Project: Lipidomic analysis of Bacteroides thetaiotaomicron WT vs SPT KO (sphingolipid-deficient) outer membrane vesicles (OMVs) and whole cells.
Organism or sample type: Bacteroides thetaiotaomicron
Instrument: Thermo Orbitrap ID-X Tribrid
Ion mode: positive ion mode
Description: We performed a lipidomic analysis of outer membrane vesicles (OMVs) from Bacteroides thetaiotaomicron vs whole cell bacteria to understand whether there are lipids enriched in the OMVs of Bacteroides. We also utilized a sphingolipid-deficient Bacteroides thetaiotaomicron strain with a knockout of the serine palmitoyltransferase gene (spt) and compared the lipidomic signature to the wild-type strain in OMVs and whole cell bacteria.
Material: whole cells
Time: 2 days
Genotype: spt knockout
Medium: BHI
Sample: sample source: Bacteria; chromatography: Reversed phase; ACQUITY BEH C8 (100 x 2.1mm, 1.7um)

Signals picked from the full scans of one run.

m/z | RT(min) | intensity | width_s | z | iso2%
290.177 | 0.37 | 1.9e5 | 2 | 2 | -
224.128 | 0.41 | 2.1e5 | 6 | - | -
278.233 | 0.41 | 1.2e5 | 6 | - | -
260.222 | 0.41 | 9.1e4 | 6 | - | -
222.113 | 0.41 | 5.1e4 | 6 | - | -
347.211 | 0.42 | 3.1e5 | 2 | - | -
453.238 | 0.42 | 2.3e5 | 2 | - | -
860.367 | 0.44 | 3.0e5 | 3 | - | -
708.081 | 0.44 | 1.5e5 | 3 | - | -
914.335 | 0.45 | 3.4e5 | 2 | - | -
894.363 | 0.45 | 2.5e5 | 3 | - | -
302.829 | 0.45 | 2.0e5 | 2 | - | -
797.456 | 0.46 | 3.4e5 | 1 | - | -
792.500 | 0.46 | 3.4e5 | 1 | - | -
776.598 | 0.46 | 3.2e5 | 2 | - | -
854.379 | 0.46 | 3.1e5 | 1 | - | -
780.592 | 0.46 | 3.0e5 | 2 | - | -
789.468 | 0.46 | 2.9e5 | 1 | - | -
514.679 | 0.46 | 2.9e5 | 2 | - | -
773.568 | 0.46 | 2.8e5 | 2 | - | -
787.545 | 0.46 | 2.8e5 | 1 | - | -
572.638 | 0.46 | 2.7e5 | 2 | - | -
784.512 | 0.46 | 2.6e5 | 1 | - | -
1305.106 | 0.46 | 2.5e5 | 1 | - | -
846.393 | 0.46 | 2.4e5 | 1 | - | -
632.593 | 0.46 | 2.3e5 | 2 | - | -
516.676 | 0.46 | 2.3e5 | 2 | - | -
745.757 | 0.46 | 2.2e5 | 2 | - | -
1298.154 | 0.46 | 2.2e5 | 1 | - | -
454.723 | 0.46 | 2.2e5 | 2 | - | -
458.717 | 0.46 | 2.1e5 | 2 | - | -
1293.199 | 0.46 | 2.0e5 | 1 | - | -
1286.246 | 0.46 | 1.9e5 | 1 | - | -
512.682 | 0.46 | 1.9e5 | 2 | - | -
1300.150 | 0.46 | 1.9e5 | 1 | - | -
771.496 | 0.46 | 1.8e5 | 1 | - | -
1307.104 | 0.46 | 1.7e5 | 1 | - | -
766.542 | 0.46 | 1.5e5 | 1 | - | -
844.443 | 0.46 | 1.5e5 | 1 | - | -
785.476 | 0.46 | 1.4e5 | 1 | - | -
338.806 | 0.46 | 1.4e5 | 2 | - | -
485.697 | 0.46 | 2.1e5 | 1 | - | -
363.206 | 0.46 | 2.0e5 | 4 | - | -
348.070 | 0.46 | 1.7e5 | 4 | - | -
304.826 | 0.46 | 9.8e4 | 2 | - | -
664.117 | 0.48 | 1.4e5 | 3 | - | -
346.197 | 0.48 | 1.0e5 | 3 | - | -
289.089 | 0.49 | 5.3e4 | 3 | - | -
333.116 | 0.49 | 5.1e4 | 3 | - | -
302.207 | 0.50 | 6.8e4 | 4 | 1 | -
314.207 | 0.51 | 9.3e4 | 3 | 1 | -
254.161 | 0.51 | 2.4e5 | 3 | 1 | -
290.086 | 0.55 | 6.3e4 | 2 | - | -
252.109 | 0.56 | 1.2e5 | 2 | - | -
288.203 | 0.56 | 5.5e4 | 3 | - | -
251.150 | 0.58 | 1.6e5 | 2 | 1 | -
328.150 | 0.61 | 7.0e4 | 2 | - | -
260.149 | 0.61 | 5.9e4 | 3 | - | -
245.100 | 0.61 | 5.3e4 | 2 | - | -
344.228 | 0.63 | 3.5e5 | 1 | - | -
327.201 | 0.63 | 3.2e5 | 1 | - | -
347.211 | 0.63 | 3.2e5 | 2 | 1 | -
446.260 | 0.63 | 2.9e5 | 1 | - | -
474.254 | 0.63 | 2.9e5 | 1 | 1 | -
305.157 | 0.63 | 2.9e5 | 1 | - | -
322.213 | 0.63 | 2.8e5 | 1 | - | -
300.202 | 0.63 | 2.5e5 | 1 | - | -
227.079 | 0.63 | 2.5e5 | 1 | - | -
437.236 | 0.63 | 2.1e5 | 1 | - | -
597.273 | 0.63 | 2.0e5 | 1 | - | -
270.192 | 0.63 | 1.9e5 | 1 | - | -
224.128 | 0.63 | 1.8e5 | 161 | - | -
328.160 | 0.63 | 1.7e5 | 2 | - | -
317.121 | 0.63 | 1.7e5 | 1 | - | -
262.165 | 0.63 | 1.7e5 | 1 | - | -
402.233 | 0.63 | 1.7e5 | 1 | - | -
326.207 | 0.63 | 1.6e5 | 2 | - | -
283.105 | 0.63 | 1.6e5 | 1 | - | -
355.160 | 0.63 | 1.4e5 | 1 | - | -
273.094 | 0.63 | 1.2e5 | 1 | - | -
399.186 | 0.63 | 1.2e5 | 1 | - | -
289.089 | 0.63 | 9.8e4 | 2 | - | -
232.144 | 0.63 | 9.4e4 | 1 | - | -
233.079 | 0.63 | 9.3e4 | 2 | - | -
304.177 | 0.63 | 8.9e4 | 2 | - | -
443.212 | 0.63 | 8.2e4 | 1 | - | -
232.191 | 0.63 | 7.6e4 | 2 | - | -
279.144 | 0.63 | 7.2e4 | 2 | - | -
222.113 | 0.63 | 7.1e4 | 64 | - | -
663.519 | 0.63 | 7.0e4 | 3 | - | -
544.616 | 0.63 | 6.9e4 | 2 | - | -
1310.061 | 0.63 | 6.8e4 | 2 | - | -
282.120 | 0.63 | 6.6e4 | 2 | - | -
275.110 | 0.63 | 6.5e4 | 2 | - | -
1016.274 | 0.63 | 5.9e4 | 2 | - | -
570.637 | 0.63 | 5.4e4 | 2 | - | -
250.201 | 0.63 | 5.2e4 | 2 | - | -
562.589 | 0.63 | 4.9e4 | 2 | - | -
459.280 | 0.63 | 2.1e5 | 2 | - | -
636.344 | 0.63 | 1.6e5 | 2 | - | -
